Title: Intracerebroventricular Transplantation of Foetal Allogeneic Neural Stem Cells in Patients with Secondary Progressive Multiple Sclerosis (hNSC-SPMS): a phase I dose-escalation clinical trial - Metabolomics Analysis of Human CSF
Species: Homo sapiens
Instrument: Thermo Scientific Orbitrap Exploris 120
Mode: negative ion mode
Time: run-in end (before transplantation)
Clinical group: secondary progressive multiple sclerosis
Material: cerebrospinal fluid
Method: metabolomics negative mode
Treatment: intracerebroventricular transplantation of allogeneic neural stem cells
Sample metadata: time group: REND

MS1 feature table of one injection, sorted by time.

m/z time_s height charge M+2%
379.2621 181 4.5e5 1 28
68.9958 181 3.7e5 - -
166.9937 181 2.2e5 - -
886.1101 181 1.0e5 - -
797.1445 181 9.6e4 1 -
393.2776 181 8.5e4 - -
114.9362 181 7.4e4 - -
123.9021 181 5.1e5 - -
884.1123 181 1.3e5 - -
537.3835 181 8.2e4 - -
869.1646 181 7.3e4 - -
491.3592 181 6.8e4 - -
135.0425 182 7.7e4 - -
453.0371 182 1.3e5 - -
527.0741 182 1.2e5 - -
603.0859 182 4.6e5 1 -
539.0932 182 4.1e5 1 33
304.9642 182 3.0e5 - -
600.0612 182 1.2e5 - -
700.1459 182 9.9e4 - -
160.9115 182 7.7e4 - -
113.9890 182 6.6e4 - -
657.1385 182 1.2e6 1 28
509.0645 182 7.8e5 1 16
671.1540 182 5.3e5 1 40
567.0880 182 2.9e5 1 -
437.0249 182 1.8e5 - -
725.1258 182 1.8e5 1 -
732.1337 182 1.8e5 - -
655.0682 182 1.6e5 - -
579.0415 182 1.4e5 - -
564.0892 182 7.0e4 - -
727.0741 183 1.8e5 - -
885.1122 183 1.5e5 - -
138.8602 183 9.2e4 - -
146.0347 183 8.4e4 - -
696.1495 183 7.1e4 - -
597.0812 183 1.2e6 - -
723.1077 183 7.9e5 1 -
726.1056 183 3.2e5 - -
750.1267 183 2.3e5 - -
599.0600 183 2.1e5 - -
656.0679 183 1.2e5 - -
747.1155 183 1.0e5 - -
728.1029 183 9.6e4 - -
701.1646 183 9.2e4 - -
871.1441 183 8.6e4 - -
601.0588 183 7.9e4 - -
789.1448 183 7.8e5 1 43
539.4319 183 1.5e5 - -
93.0207 183 1.5e5 - -
824.1143 183 1.3e5 - -
600.0786 183 1.2e5 - -
315.0819 183 8.6e4 - -
468.2894 183 8.1e4 - -
806.1344 184 9.8e5 1 51
822.1170 184 3.8e5 - -
661.1254 184 2.7e5 1 82
467.3742 184 1.8e5 - -
535.1531 184 1.5e5 - -
786.1451 184 1.1e5 - -
886.1100 184 7.8e4 - -
761.1683 184 7.4e4 - -
524.1340 184 7.4e4 - -
776.1660 184 6.5e4 - -
811.1425 184 1.0e6 1 81
669.1206 184 8.9e5 1 38
795.1472 184 4.4e5 1 102
707.0766 184 4.2e5 1 53
579.0704 184 3.0e5 - -
838.1610 184 2.8e5 1 74
881.0831 184 1.7e5 - -
882.0841 184 1.5e5 1 39
917.0598 184 1.4e5 1 93
759.1704 184 1.3e5 - -
822.1663 184 1.3e5 1 -
653.0870 184 1.3e5 - -
341.2697 184 1.1e5 - -
594.3755 184 1.1e5 - -
711.0723 184 8.2e4 - -
893.1002 184 7.5e4 - -
703.1178 184 7.3e4 - -
870.1658 184 7.0e4 - -
357.0139 184 7.0e4 - -
91.0221 184 6.0e5 - -
734.0953 184 9.5e4 - -
134.8648 184 7.2e5 - -
598.0814 184 6.3e5 - -
725.1053 184 6.3e5 - -
599.0782 184 4.2e5 - -
727.1036 184 1.7e5 - -
134.0472 184 6.8e4 - -
601.0766 184 6.8e4 - -
805.0662 184 6.6e4 - -
751.1271 185 1.7e5 - -
431.0327 185 1.6e5 - -
580.0704 185 1.3e5 - -
799.1428 185 1.2e5 1 -
672.1188 185 1.2e5 - -
701.5941 185 2.3e5 - -
